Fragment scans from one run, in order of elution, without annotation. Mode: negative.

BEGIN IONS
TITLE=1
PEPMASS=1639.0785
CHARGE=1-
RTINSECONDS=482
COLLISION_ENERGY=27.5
113.069 19
188.560 30
230.824 39
255.233 32
276.514 31
303.234 35
391.158 38
585.902 51
763.020 39
857.515 100
860.449 45
995.912 52
1292.573 50
1613.710 48
END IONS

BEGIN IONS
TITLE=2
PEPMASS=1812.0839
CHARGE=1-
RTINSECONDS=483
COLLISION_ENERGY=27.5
147.326 47
151.877 58
174.449 56
180.975 62
203.308 54
256.769 69
400.582 76
544.107 99
598.432 92
1042.531 98
1047.451 100
1317.301 100
1694.211 99
END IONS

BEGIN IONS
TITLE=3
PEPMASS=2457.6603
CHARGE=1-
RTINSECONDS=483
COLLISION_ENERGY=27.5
168.528 38
230.915 43
279.233 100
356.657 46
523.896 46
623.901 52
721.086 59
779.717 63
929.661 56
1201.977 60
END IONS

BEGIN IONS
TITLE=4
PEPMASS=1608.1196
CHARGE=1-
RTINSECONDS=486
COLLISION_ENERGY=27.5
113.430 3
220.018 4
279.233 100
412.706 5
766.538 26
1302.683 6
1472.978 6
1555.687 7
1583.122 6
END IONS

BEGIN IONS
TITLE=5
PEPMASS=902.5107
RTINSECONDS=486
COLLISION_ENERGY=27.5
91.974 73
91.980 12
152.996 11
241.013 38
255.233 27
279.233 35
280.239 11
303.232 40
304.237 35
332.170 11
391.225 15
392.232 12
554.287 12
834.520 100
END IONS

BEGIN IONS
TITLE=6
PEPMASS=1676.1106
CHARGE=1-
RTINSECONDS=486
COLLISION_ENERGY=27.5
128.620 32
145.440 38
194.850 41
270.468 58
279.234 100
365.691 51
542.355 56
563.292 62
595.163 71
677.229 64
END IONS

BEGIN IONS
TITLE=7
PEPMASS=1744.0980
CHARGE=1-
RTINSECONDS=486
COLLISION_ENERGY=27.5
131.843 75
157.782 75
309.317 98
311.901 100
END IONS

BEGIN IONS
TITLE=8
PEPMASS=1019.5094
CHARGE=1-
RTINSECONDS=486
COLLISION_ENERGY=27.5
72.878 36
91.973 96
91.979 48
241.012 54
303.232 63
449.983 40
587.932 56
883.539 100
END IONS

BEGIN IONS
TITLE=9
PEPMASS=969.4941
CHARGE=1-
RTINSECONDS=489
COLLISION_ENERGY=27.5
91.974 65
208.940 14
241.013 33
255.234 48
279.234 27
391.225 19
833.523 100
962.328 20
END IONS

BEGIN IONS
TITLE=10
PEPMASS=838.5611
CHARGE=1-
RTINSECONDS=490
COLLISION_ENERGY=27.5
91.976 18
122.830 4
168.043 7
204.956 4
259.244 10
267.233 37
303.233 100
492.310 7
635.957 4
END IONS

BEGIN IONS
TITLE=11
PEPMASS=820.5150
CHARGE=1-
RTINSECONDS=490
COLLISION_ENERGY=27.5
90.989 8
91.974 34
91.979 17
102.896 10
217.828 9
255.233 100
283.244 35
327.233 81
329.738 10
336.322 11
339.811 10
475.090 11
538.205 9
740.773 9
END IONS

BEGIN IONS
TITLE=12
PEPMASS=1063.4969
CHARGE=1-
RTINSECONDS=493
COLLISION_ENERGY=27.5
83.931 12
91.973 59
91.980 25
150.173 12
241.013 28
279.232 16
281.247 18
346.031 14
386.301 14
820.728 16
859.529 100
871.655 14
890.848 15
END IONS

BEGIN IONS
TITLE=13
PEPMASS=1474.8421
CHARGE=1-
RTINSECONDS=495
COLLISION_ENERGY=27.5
150.939 15
272.839 16
306.083 100
914.251 17
1162.308 22
1167.748 22
1474.844 80
END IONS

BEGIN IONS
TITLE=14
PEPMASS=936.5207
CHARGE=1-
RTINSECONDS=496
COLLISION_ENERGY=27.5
91.976 31
108.883 5
112.987 100
355.847 6
455.914 6
539.667 7
806.591 7
END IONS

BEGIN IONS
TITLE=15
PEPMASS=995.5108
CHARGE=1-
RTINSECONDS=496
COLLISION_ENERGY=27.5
75.083 15
91.976 89
151.030 17
162.896 19
195.782 19
227.984 16
241.013 23
266.724 16
279.232 31
281.249 45
315.047 18
394.802 18
579.290 23
859.528 100
END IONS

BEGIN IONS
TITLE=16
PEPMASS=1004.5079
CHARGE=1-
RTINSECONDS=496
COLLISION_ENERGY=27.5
91.977 22
112.987 100
155.991 7
242.026 7
619.380 9
725.099 7
END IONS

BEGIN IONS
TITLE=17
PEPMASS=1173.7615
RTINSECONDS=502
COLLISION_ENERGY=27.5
91.973 11
91.979 7
170.091 4
212.785 4
255.311 5
257.155 18
416.818 5
494.197 4
678.541 5
815.565 4
1173.762 100
END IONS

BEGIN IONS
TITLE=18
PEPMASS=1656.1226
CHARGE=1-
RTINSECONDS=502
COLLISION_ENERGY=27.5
146.844 9
155.452 9
224.069 14
255.234 67
283.244 39
327.233 100
480.312 16
790.538 49
800.085 18
911.127 20
1652.862 18
END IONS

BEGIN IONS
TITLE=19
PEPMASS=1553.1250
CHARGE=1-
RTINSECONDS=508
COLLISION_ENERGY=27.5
168.044 9
255.233 4
327.233 5
687.545 100
790.544 3
END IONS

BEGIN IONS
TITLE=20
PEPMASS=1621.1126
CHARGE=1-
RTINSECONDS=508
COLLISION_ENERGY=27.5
112.987 57
168.045 11
179.179 6
216.344 7
279.233 10
327.235 9
425.322 8
431.565 9
687.546 100
872.261 9
END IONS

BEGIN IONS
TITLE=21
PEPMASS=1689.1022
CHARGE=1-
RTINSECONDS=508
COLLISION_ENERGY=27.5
120.729 34
126.018 38
149.047 33
169.537 35
220.802 45
229.032 39
290.415 48
404.142 51
687.540 100
1373.633 65
END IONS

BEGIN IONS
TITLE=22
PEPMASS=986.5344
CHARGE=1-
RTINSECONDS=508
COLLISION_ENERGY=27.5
91.977 26
112.987 100
187.106 7
232.932 7
736.739 8
END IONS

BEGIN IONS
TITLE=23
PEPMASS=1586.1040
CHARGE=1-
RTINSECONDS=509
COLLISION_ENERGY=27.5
112.986 99
121.060 23
121.132 18
164.296 25
204.564 25
206.274 28
389.025 32
616.497 40
687.549 100
781.599 47
1524.798 45
END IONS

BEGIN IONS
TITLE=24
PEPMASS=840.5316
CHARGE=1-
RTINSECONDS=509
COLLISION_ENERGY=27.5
64.974 18
91.976 100
112.015 20
255.234 72
279.233 28
283.249 21
327.233 39
378.836 22
571.277 24
578.569 25
END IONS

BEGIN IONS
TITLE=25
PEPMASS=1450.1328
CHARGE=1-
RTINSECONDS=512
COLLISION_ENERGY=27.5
114.842 2
168.044 9
687.545 100
1447.632 2
END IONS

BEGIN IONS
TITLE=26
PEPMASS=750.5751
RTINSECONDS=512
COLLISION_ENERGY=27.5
78.959 7
91.977 11
168.044 17
169.048 4
170.049 4
224.071 3
227.202 66
255.233 100
452.281 5
480.308 2
688.547 5
689.551 5
690.557 40
END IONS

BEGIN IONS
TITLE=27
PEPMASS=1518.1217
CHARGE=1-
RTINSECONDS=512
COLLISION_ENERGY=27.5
104.674 17
112.987 100
124.185 17
161.625 15
224.135 16
245.662 16
246.803 16
432.561 17
512.970 17
687.542 95
763.139 19
963.710 20
END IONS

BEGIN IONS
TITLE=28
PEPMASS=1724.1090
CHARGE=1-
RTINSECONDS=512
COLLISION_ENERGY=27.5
133.812 51
136.942 53
138.269 60
144.228 60
204.796 95
257.726 85
322.507 100
327.234 94
328.238 77
334.515 81
END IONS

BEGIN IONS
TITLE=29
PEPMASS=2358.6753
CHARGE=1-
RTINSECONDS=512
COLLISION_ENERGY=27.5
213.704 13
239.514 12
240.135 13
258.211 14
258.248 13
687.545 100
688.554 23
745.423 16
946.324 18
END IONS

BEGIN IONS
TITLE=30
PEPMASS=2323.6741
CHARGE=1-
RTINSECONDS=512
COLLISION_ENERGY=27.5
210.273 27
211.455 23
228.906 31
268.522 30
582.647 37
687.546 100
END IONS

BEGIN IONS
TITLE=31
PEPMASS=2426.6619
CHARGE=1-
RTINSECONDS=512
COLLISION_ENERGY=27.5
252.132 32
417.528 36
687.546 100
782.149 53
897.522 48
1057.814 50
END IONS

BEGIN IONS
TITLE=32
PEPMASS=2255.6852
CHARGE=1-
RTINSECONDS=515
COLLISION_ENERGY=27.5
155.608 25
157.663 21
198.724 26
210.383 27
333.177 40
384.693 28
388.151 34
451.836 33
474.223 38
559.423 37
687.549 100
2035.437 45
END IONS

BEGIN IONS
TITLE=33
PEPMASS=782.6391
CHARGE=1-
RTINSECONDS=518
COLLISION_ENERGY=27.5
78.959 13
91.977 2
168.044 43
722.618 100
END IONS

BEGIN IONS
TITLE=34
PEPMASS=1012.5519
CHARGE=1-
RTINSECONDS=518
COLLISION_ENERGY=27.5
91.973 24
112.987 100
153.146 17
170.041 25
242.068 19
321.138 17
350.974 18
449.467 17
495.088 21
615.739 16
END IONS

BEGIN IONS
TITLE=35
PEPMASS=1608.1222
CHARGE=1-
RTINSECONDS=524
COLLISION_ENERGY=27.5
255.233 40
256.236 8
259.242 5
303.233 100
304.237 21
462.300 2
480.308 9
481.315 3
766.542 24
767.544 17
993.363 2
1198.641 2
END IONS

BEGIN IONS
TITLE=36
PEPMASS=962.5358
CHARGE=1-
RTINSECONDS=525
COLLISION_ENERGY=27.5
70.000 3
91.976 36
101.919 4
112.987 100
130.120 5
345.197 4
382.749 5
466.321 4
END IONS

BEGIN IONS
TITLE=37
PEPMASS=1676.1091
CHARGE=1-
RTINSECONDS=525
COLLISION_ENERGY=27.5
164.083 21
190.400 22
216.041 24
240.899 24
252.976 31
255.233 47
303.233 100
376.840 31
465.488 29
537.666 29
766.533 41
1318.161 43
END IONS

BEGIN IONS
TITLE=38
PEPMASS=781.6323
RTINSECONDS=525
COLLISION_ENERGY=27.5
78.959 15
91.976 34
100.960 8
168.044 39
721.613 100
END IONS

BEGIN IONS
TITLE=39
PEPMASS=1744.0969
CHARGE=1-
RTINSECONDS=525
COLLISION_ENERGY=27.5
157.582 48
159.370 50
180.973 81
190.243 59
193.506 59
233.817 69
249.737 69
516.414 81
713.428 95
1122.298 100
1237.772 99
END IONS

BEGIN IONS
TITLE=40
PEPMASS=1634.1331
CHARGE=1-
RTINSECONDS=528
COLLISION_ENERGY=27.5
139.208 3
200.936 3
255.233 15
259.243 9
281.249 24
303.233 100
615.335 5
688.483 5
734.055 6
766.537 19
792.553 17
913.123 5
1359.923 5
1619.958 5
END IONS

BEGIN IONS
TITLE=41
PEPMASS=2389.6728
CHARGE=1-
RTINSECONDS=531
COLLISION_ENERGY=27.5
255.233 40
256.237 2
259.243 7
303.233 100
304.237 9
480.310 12
766.540 51
767.544 9
END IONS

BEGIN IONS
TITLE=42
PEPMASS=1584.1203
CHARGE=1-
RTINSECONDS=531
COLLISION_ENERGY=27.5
253.217 43
255.233 38
279.232 21
281.249 94
303.233 100
304.499 7
347.950 7
480.311 9
668.067 8
742.539 42
764.207 9
766.539 37
1046.397 9
1353.351 11
END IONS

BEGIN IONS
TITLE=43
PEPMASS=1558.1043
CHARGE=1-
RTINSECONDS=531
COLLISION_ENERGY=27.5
219.643 10
224.435 10
231.314 12
253.217 79
255.233 98
259.678 10
281.247 13
303.233 100
467.122 14
480.306 16
709.303 15
716.528 48
766.542 35
1556.551 18
END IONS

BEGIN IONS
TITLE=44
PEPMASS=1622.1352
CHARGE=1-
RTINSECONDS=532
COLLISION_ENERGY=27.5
115.912 9
134.797 9
156.969 10
197.666 11
216.227 13
216.740 10
220.054 13
255.234 25
303.233 100
383.431 13
625.234 15
638.813 14
766.542 34
1376.197 17
END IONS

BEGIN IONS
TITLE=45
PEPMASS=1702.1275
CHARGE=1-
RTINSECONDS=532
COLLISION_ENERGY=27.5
151.786 59
165.323 59
174.855 66
201.457 65
202.064 65
217.051 57
271.028 66
303.233 84
309.918 74
406.585 100
697.659 100
799.891 85
968.493 94
1532.290 94
END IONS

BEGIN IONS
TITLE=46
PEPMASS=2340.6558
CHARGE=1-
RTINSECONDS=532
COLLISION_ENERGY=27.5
162.066 21
198.091 26
255.234 54
261.146 27
303.234 100
376.020 27
402.852 28
569.918 31
613.575 34
766.534 49
1304.720 38
2071.480 53
END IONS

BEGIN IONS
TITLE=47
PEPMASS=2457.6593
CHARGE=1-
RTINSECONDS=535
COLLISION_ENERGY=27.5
234.190 31
282.647 33
303.233 100
422.634 42
650.961 37
766.529 45
END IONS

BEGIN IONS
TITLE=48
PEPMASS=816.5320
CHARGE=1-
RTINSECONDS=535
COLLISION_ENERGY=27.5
71.912 5
91.975 23
127.968 5
241.074 6
255.234 42
281.249 10
303.232 100
303.262 7
369.090 6
480.309 13
END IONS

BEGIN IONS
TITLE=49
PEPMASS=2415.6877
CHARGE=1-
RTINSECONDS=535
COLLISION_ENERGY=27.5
255.233 27
256.237 2
259.245 5
281.248 15
303.233 100
304.238 9
480.312 7
506.325 4
678.801 2
766.541 35
767.540 5
792.557 15
793.564 4
967.307 3
END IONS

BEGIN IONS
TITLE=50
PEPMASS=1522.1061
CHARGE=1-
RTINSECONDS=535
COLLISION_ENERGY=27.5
152.997 7
241.218 36
269.144 3
279.397 3
287.287 4
288.293 100
320.629 3
377.211 4
607.834 3
740.548 50
1442.141 3
END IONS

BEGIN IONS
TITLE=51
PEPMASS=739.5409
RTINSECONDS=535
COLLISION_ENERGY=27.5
91.976 7
152.997 6
171.008 2
241.218 30
287.286 100
287.320 2
739.542 11
END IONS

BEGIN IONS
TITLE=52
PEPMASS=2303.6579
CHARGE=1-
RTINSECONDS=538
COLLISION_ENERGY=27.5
288.293 88
740.545 100
762.662 55
981.922 62
1718.696 68
END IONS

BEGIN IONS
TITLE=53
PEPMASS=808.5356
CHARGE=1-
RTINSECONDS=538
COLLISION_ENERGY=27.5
91.974 48
110.130 11
140.075 11
146.177 11
174.062 11
200.910 11
236.945 12
241.218 18
286.279 12
288.293 100
340.032 11
347.854 12
525.537 12
740.545 17
END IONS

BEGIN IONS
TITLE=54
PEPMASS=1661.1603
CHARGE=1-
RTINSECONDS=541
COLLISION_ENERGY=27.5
137.302 14
173.651 15
216.104 13
257.924 14
262.584 15
281.248 45
303.232 100
304.238 25
536.544 17
614.968 19
764.560 20
792.562 21
829.475 17
1448.714 17
END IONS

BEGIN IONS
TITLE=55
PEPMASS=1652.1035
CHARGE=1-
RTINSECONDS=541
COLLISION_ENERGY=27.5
149.705 51
155.085 52
182.909 62
257.240 56
279.403 76
304.339 77
433.898 78
450.277 100
450.601 84
480.291 74
1068.010 93
1095.199 94
END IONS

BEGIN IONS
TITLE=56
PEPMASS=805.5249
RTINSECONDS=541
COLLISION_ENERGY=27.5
91.975 3
168.044 5
224.070 2
255.233 31
256.237 36
257.240 20
258.243 5
279.233 74
280.236 100
281.239 58
282.242 17
481.313 4
482.317 3
745.549 11
END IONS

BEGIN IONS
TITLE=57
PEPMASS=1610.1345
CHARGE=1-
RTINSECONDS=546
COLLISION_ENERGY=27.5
168.044 5
255.234 37
259.244 6
279.233 100
281.249 38
303.199 5
303.233 92
480.307 5
506.324 12
698.712 5
742.537 28
792.555 31
1262.349 6
1392.302 5
END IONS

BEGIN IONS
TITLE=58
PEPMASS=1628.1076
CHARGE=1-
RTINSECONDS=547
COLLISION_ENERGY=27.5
112.987 100
255.233 15
279.233 54
280.236 15
282.139 10
294.204 10
432.779 11
468.824 10
742.539 15
743.552 11
874.728 11
1216.896 11
1338.479 14
1369.143 12
END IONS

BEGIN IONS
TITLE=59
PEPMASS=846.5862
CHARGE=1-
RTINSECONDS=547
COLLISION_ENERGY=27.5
87.010 2
89.025 100
91.971 6
91.978 16
255.233 6
279.233 19
742.542 2
END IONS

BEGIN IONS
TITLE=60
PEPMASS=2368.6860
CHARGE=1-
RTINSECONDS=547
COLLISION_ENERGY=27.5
177.839 6
221.405 6
242.581 6
249.044 7
255.234 35
279.233 100
281.249 14
303.232 42
398.139 9
404.932 7
490.619 8
626.485 9
742.540 42
792.565 14
END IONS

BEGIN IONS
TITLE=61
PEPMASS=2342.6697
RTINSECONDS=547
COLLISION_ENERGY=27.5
255.232 43
261.480 10
279.233 100
303.233 43
421.218 11
429.047 11
520.399 10
742.540 44
766.544 28
913.625 12
1519.959 11
1537.183 14
1829.483 12
2340.355 13
END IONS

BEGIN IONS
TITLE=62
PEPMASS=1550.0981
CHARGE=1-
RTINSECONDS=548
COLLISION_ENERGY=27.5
133.458 9
153.489 10
232.459 11
255.234 37
279.232 100
330.202 17
372.631 14
742.544 35
END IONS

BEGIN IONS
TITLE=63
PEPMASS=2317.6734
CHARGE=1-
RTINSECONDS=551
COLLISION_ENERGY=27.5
255.233 31
256.237 2
279.233 100
280.237 8
480.311 7
742.540 47
743.544 8
END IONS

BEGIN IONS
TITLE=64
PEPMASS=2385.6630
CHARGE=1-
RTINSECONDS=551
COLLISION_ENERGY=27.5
218.377 22
279.233 100
1292.008 47
1488.326 39
2202.832 37
2253.426 45
END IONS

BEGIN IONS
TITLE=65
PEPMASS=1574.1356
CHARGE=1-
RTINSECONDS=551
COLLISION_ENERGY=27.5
213.445 8
219.374 7
220.327 7
255.234 34
279.233 100
304.964 10
349.744 9
437.439 10
592.648 12
719.079 12
742.540 27
774.466 11
1020.803 12
1078.544 14
END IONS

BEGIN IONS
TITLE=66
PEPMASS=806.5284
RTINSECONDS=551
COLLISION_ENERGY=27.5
91.974 12
255.233 50
256.237 27
257.240 23
258.243 9
279.233 71
280.236 100
281.239 73
282.242 33
283.244 19
303.233 43
327.232 10
329.248 13
746.552 12
END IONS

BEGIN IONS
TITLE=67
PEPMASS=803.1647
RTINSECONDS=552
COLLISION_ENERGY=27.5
168.044 3
224.070 2
255.233 33
256.236 7
279.233 100
280.236 25
480.309 4
742.539 3
743.542 3
END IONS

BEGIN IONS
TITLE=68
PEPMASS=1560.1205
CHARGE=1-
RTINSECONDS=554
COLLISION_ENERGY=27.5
255.233 33
279.233 100
480.309 5
742.540 34
END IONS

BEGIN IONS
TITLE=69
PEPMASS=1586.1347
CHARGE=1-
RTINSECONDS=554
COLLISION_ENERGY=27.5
168.044 2
255.233 16
279.233 100
281.249 20
480.309 3
506.326 3
742.541 17
768.556 19
END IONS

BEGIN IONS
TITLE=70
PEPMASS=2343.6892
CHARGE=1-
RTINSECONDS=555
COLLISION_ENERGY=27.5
168.044 2
255.233 20
279.233 100
280.236 6
281.248 15
480.311 5
506.325 2
742.541 28
743.547 8
768.554 13
769.554 3
END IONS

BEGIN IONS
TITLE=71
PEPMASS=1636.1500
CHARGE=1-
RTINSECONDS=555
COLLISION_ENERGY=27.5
184.910 17
211.606 17
272.801 15
277.512 22
279.232 100
280.236 21
281.248 42
303.233 78
317.714 18
513.125 21
645.080 21
678.354 20
850.077 27
1210.703 27
END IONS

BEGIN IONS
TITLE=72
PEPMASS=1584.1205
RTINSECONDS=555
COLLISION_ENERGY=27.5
110.475 10
133.992 13
169.293 11
254.525 16
255.234 80
279.232 100
303.234 70
335.591 16
535.681 18
568.668 19
742.543 23
766.540 23
1236.609 22
END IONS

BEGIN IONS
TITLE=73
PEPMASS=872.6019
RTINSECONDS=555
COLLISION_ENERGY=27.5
89.025 100
91.976 9
100.019 6
112.987 30
182.841 6
279.233 24
281.250 8
END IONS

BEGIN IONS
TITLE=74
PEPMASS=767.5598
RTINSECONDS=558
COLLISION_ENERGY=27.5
91.973 4
91.979 3
198.020 2
241.218 33
255.233 5
256.236 4
275.310 2
288.293 100
303.234 6
304.236 6
496.270 4
767.563 3
END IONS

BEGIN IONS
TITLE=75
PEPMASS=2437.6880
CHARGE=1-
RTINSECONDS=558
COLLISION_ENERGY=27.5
279.233 100
281.250 34
303.183 24
648.198 31
768.556 40
1058.577 39
1523.538 40
1601.482 38
END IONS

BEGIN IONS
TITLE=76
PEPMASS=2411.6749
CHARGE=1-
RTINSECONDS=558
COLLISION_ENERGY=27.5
193.871 26
204.942 23
206.758 23
279.233 100
296.145 31
309.872 32
664.485 41
666.313 38
END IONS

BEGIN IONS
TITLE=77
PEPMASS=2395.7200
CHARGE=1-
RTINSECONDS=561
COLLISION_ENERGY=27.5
279.233 100
280.236 7
281.249 37
768.556 47
769.562 14
1008.300 9
1670.430 14
2001.755 13
END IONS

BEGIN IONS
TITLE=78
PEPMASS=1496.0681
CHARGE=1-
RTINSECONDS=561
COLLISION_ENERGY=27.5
103.873 30
137.063 31
255.235 42
303.233 100
351.397 41
481.475 35
522.651 39
1051.512 43
1068.778 48
END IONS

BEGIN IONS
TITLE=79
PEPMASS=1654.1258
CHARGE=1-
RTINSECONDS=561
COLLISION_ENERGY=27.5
160.661 19
271.863 23
275.489 26
279.232 100
382.490 28
386.748 26
475.603 31
591.141 28
685.791 29
721.243 31
731.409 32
827.177 37
854.213 38
1474.532 37
END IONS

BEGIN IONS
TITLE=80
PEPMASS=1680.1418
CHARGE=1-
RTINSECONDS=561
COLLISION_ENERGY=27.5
211.507 26
227.876 34
279.233 100
387.833 31
628.605 44
914.529 49
1067.971 48
1149.650 49
END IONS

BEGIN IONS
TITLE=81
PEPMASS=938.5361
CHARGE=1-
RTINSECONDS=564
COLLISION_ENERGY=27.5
91.974 29
112.987 100
115.089 6
275.894 7
410.762 8
414.116 6
499.839 6
524.352 6
778.010 7
799.440 7
END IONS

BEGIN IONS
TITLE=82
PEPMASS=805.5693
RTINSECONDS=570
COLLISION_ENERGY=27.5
91.975 67
160.204 14
164.119 18
220.207 14
255.233 24
256.237 43
257.241 22
279.233 92
280.237 100
281.240 56
283.712 14
350.165 16
745.550 22
783.219 17
END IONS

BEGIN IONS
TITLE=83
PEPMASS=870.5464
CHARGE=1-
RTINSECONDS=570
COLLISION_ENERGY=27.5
61.988 13
91.973 67
91.980 27
112.987 100
126.117 10
332.132 11
861.802 12
END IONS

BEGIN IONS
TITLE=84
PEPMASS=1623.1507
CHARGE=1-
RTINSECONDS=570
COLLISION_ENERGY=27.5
112.987 59
135.856 45
145.793 37
150.702 44
155.445 37
159.016 43
161.024 37
256.658 54
377.753 54
1459.097 100
END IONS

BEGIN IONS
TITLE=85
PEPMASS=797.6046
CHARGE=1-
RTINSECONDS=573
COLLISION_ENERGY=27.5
168.044 2
241.218 32
288.293 100
466.294 4
737.584 6
END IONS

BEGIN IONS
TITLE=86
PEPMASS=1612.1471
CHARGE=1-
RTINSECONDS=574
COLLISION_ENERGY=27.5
214.216 21
255.233 59
279.233 99
281.247 30
305.248 100
329.250 24
523.859 22
543.742 20
548.304 20
759.533 21
768.556 53
1046.651 23
1225.092 29
1481.131 28
END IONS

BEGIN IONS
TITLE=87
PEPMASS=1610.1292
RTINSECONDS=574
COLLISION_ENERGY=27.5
181.937 14
251.407 15
255.233 63
279.233 100
285.258 15
329.248 62
479.758 17
551.410 18
627.285 18
645.793 21
792.564 31
904.364 20
908.535 20
1499.471 24
END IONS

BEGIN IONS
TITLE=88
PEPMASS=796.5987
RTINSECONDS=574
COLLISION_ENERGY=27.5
91.972 2
168.044 4
241.218 36
287.286 100
466.296 4
736.577 6
END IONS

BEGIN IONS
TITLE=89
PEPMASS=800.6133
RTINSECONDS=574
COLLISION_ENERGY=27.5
91.972 8
91.977 18
168.044 6
192.020 5
241.218 35
242.221 30
243.226 13
244.227 6
288.293 69
289.296 100
290.299 64
291.303 12
697.690 6
740.593 14
END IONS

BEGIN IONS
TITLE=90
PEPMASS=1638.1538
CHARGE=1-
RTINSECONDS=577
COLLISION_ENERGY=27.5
152.996 5
241.012 20
255.234 8
279.232 4
283.264 25
297.038 3
303.233 25
305.248 8
329.249 4
419.256 14
581.310 13
599.321 4
793.562 4
885.551 100
END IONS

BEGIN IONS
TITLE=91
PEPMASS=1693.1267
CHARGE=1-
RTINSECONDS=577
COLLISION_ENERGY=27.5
152.997 10
223.002 8
241.012 38
283.264 50
284.268 7
297.038 8
303.233 44
304.236 8
419.256 20
420.259 6
581.309 24
599.323 6
885.550 100
886.554 87
END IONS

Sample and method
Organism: Mus musculus
Acquired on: Thermo Q Exactive Orbitrap
Study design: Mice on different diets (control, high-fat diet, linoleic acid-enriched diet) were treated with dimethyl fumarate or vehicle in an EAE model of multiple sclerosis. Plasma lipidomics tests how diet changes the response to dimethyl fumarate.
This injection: treatment: vehicle; material: blood plasma; medium: high-fat diet; diet: HFD
Title: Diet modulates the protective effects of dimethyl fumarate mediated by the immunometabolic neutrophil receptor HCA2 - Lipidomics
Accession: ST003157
